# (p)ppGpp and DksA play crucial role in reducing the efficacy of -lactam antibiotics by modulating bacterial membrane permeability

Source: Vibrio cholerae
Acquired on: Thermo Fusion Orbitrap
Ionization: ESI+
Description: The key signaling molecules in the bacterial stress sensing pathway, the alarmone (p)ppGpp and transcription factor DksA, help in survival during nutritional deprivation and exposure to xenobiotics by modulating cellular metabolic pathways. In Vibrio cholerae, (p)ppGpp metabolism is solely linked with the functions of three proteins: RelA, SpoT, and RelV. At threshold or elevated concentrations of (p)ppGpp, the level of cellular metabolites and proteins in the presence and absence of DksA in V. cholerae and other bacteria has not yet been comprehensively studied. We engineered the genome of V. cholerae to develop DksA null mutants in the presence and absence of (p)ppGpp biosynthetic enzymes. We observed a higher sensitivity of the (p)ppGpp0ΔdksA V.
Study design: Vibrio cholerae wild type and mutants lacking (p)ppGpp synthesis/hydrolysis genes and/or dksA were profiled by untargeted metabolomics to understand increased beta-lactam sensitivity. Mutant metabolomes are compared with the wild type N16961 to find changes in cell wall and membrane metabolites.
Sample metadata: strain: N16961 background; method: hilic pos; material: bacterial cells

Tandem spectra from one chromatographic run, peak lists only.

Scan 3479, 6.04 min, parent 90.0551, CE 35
80.5124 = 13, 90.0554 = 100

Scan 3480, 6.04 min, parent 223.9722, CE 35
56.2124 = 31, 67.7505 = 33, 81.4918 = 28, 82.5066 = 34, 84.1325 = 26, 89.6411 = 27, 94.9300 = 65, 139.7267 = 29, 168.5727 = 27, 173.5350 = 89, 183.9474 = 28, 223.9727 = 100

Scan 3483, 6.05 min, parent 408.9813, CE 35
52.0433 = 1, 70.0655 = 1, 116.0216 = 2, 181.0076 = 1, 206.1166 = 1, 261.9290 = 100, 286.0894 = 2, 348.8707 = 2, 363.4493 = 2

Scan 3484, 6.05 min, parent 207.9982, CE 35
68.8823 = 38, 99.9692 = 39, 107.0494 = 41, 108.0004 = 38, 122.0815 = 61, 149.0604 = 100, 175.8027 = 41, 207.9995 = 47

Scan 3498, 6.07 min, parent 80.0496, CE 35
53.0389 = 8, 80.0499 = 100

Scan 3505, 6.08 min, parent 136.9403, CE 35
81.0702 = 80, 95.0856 = 62, 116.9708 = 47, 119.0358 = 100

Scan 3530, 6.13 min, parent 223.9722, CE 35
208.7861 = 44, 214.1544 = 42, 220.9904 = 41, 223.9725 = 100

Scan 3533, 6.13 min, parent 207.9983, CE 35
53.3427 = 54, 63.1409 = 50, 72.1528 = 57, 75.2645 = 56, 81.6193 = 56, 86.4644 = 54, 103.7676 = 52, 119.4482 = 56, 135.7164 = 56, 144.0329 = 49, 149.0600 = 65, 173.5468 = 100, 205.4401 = 56

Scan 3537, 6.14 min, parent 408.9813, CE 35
60.8980 = 4, 72.0986 = 4, 79.0236 = 4, 162.0875 = 5, 174.8867 = 7, 187.1270 = 4, 208.7684 = 4, 220.1362 = 5, 236.1135 = 5, 238.1801 = 4, 261.9290 = 100, 328.9793 = 4, 374.3315 = 5

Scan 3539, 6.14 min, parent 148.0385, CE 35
84.0449 = 100, 85.0289 = 2, 102.0556 = 17, 130.0506 = 13

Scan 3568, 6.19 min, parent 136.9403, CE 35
57.9199 = 32, 76.9473 = 40, 81.0703 = 52, 92.0249 = 34, 94.0404 = 48, 95.0855 = 49, 110.0353 = 49, 119.0356 = 100

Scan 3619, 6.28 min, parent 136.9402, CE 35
81.0702 = 88, 94.0402 = 55, 110.0353 = 48, 119.0356 = 100

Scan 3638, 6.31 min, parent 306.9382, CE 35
52.9352 = 33, 57.0701 = 55, 74.0604 = 44, 93.9033 = 39, 121.0812 = 44, 144.0522 = 37, 149.0236 = 69, 156.8862 = 49, 174.8964 = 100, 219.1744 = 56, 244.8270 = 46

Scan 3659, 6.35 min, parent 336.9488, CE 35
59.0493 = 39, 59.0606 = 13, 70.9773 = 15, 92.9227 = 14, 103.0756 = 25, 156.8858 = 45, 168.0118 = 16, 174.8964 = 40, 318.9398 = 34, 336.9497 = 100

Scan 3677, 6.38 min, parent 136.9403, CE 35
55.0293 = 41, 66.0109 = 42, 67.0544 = 43, 69.0393 = 41, 81.0701 = 98, 94.0402 = 58, 95.0858 = 60, 110.0349 = 47, 119.0357 = 100

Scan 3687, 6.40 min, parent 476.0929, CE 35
62.0604 = 37, 68.9696 = 1, 87.0643 = 1, 98.9846 = 2, 118.0502 = 2, 160.0396 = 1, 173.0215 = 4, 198.0533 = 41, 216.0639 = 100, 304.6668 = 1, 311.6933 = 1

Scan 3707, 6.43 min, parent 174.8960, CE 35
70.0654 = 48, 84.0811 = 95, 100.0759 = 100, 100.9173 = 31, 158.0815 = 39

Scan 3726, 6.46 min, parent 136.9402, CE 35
81.0701 = 73, 95.0859 = 95, 119.0357 = 100

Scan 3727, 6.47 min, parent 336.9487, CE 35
57.0702 = 23, 59.0494 = 19, 71.0858 = 27, 85.1014 = 20, 103.0756 = 27, 141.0027 = 15, 156.8858 = 39, 174.8967 = 19, 186.1849 = 13, 191.7693 = 15, 225.1107 = 15, 276.9288 = 17, 311.9713 = 13, 313.3721 = 12, 336.9500 = 100

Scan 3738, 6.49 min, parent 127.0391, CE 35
50.0262 = 13, 52.9779 = 19, 58.0654 = 29, 84.0812 = 100

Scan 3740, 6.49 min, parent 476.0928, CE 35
50.9743 = 38, 68.9547 = 46, 78.9076 = 42, 81.0192 = 44, 96.0797 = 48, 158.1594 = 41, 198.0543 = 58, 216.0639 = 100, 442.3484 = 46

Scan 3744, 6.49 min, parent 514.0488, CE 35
115.0726 = 25, 202.8071 = 25, 254.0202 = 100, 355.1772 = 26, 402.3348 = 27

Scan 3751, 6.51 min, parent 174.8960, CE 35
70.0656 = 44, 71.9263 = 35, 100.0761 = 100, 107.1177 = 34, 125.8273 = 39, 132.0812 = 51, 140.0791 = 42, 158.0814 = 53

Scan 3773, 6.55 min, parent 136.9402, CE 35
50.0057 = 44, 81.0702 = 100, 99.1236 = 43, 119.0355 = 99

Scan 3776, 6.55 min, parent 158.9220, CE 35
72.0447 = 100, 114.0346 = 88, 132.9829 = 98

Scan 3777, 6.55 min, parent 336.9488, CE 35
52.0394 = 32, 59.0494 = 81, 71.0856 = 31, 77.8923 = 30, 103.0759 = 56, 106.9686 = 26, 156.8857 = 35, 174.8967 = 38, 214.0896 = 28, 307.3157 = 30, 336.9499 = 100

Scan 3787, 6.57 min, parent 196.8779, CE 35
56.0460 = 35, 67.1168 = 38, 76.2556 = 36, 82.9764 = 44, 84.7451 = 36, 85.3683 = 42, 114.4715 = 46, 125.4741 = 47, 136.5261 = 38, 173.5333 = 76, 175.6104 = 46, 196.8780 = 100

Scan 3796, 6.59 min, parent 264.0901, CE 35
69.2785 = 57, 78.5795 = 55, 88.8026 = 43, 99.1924 = 51, 117.2551 = 46, 142.1367 = 50, 150.3520 = 49, 199.5739 = 49, 246.0806 = 57, 264.0912 = 100

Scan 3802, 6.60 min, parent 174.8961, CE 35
55.9930 = 25, 88.0299 = 22, 100.0760 = 100, 104.9369 = 26

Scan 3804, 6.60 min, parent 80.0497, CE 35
53.0389 = 8, 80.0499 = 100

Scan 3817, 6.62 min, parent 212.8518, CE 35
77.0834 = 12, 94.9300 = 23, 112.1125 = 20, 212.8522 = 100

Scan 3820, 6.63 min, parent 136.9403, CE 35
67.8878 = 36, 81.0701 = 72, 119.0355 = 100

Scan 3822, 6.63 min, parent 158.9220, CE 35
54.2126 = 79, 55.5415 = 84, 55.5824 = 80, 55.8164 = 76, 64.1070 = 71, 66.6395 = 78, 72.0809 = 100, 78.8474 = 70, 88.5775 = 72, 95.2702 = 93, 115.8057 = 71

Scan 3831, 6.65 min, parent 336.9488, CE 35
57.0702 = 42, 59.0494 = 100, 71.0857 = 72, 85.1016 = 41, 86.9250 = 40, 97.9832 = 40, 103.0758 = 68, 112.8962 = 49, 147.1729 = 42, 149.9725 = 39, 149.9809 = 50, 149.9977 = 59, 174.8973 = 42, 336.9500 = 76

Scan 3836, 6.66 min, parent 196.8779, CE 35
67.0047 = 29, 94.0150 = 31, 114.9404 = 42, 196.8785 = 100

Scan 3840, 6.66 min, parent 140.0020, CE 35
68.9041 = 37, 69.0338 = 77, 98.9845 = 100, 114.1509 = 41

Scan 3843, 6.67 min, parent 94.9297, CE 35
63.0676 = 65, 86.0499 = 50, 94.9299 = 100

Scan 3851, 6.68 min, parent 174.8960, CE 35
59.0492 = 31, 89.0945 = 29, 100.0760 = 100, 129.1724 = 33, 152.8984 = 28, 174.8956 = 33

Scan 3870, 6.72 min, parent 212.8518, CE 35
57.0701 = 13, 81.9635 = 13, 85.0767 = 18, 94.9301 = 23, 96.0170 = 11, 112.1124 = 24, 212.8527 = 100

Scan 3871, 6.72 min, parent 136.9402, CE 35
65.8850 = 44, 81.0702 = 100, 119.0357 = 63

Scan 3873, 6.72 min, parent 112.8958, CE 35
70.0654 = 84, 72.0812 = 67, 112.8960 = 100

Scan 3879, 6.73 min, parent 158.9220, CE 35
72.0809 = 100, 145.9925 = 81, 152.1830 = 89

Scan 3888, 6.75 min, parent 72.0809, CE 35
64.6493 = 5, 72.0812 = 100

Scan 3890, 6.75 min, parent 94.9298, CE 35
53.9977 = 73, 70.0849 = 63, 94.9300 = 100

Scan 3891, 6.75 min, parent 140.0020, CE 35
67.0545 = 47, 69.0338 = 83, 98.9845 = 100

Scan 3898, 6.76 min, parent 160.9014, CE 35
51.9979 = 19, 60.5554 = 18, 66.2226 = 17, 79.1720 = 17, 84.0812 = 100, 95.2506 = 19, 111.4582 = 21, 113.3817 = 16, 143.2117 = 20, 160.9019 = 38

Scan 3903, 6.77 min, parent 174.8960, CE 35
71.9100 = 31, 100.0760 = 100, 111.1178 = 28, 163.0510 = 41

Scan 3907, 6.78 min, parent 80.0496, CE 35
53.0390 = 9, 80.0499 = 100

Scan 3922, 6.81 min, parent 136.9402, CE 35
58.9847 = 35, 81.0702 = 100, 92.0249 = 36, 119.0356 = 45

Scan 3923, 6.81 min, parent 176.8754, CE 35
51.0573 = 13, 51.6568 = 12, 53.7836 = 12, 57.6668 = 11, 66.3977 = 12, 85.1863 = 13, 110.1683 = 12, 111.0795 = 15, 129.7517 = 14, 176.8759 = 100

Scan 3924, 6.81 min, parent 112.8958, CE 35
63.9333 = 37, 70.4757 = 40, 72.1725 = 31, 93.7708 = 33, 112.8961 = 100
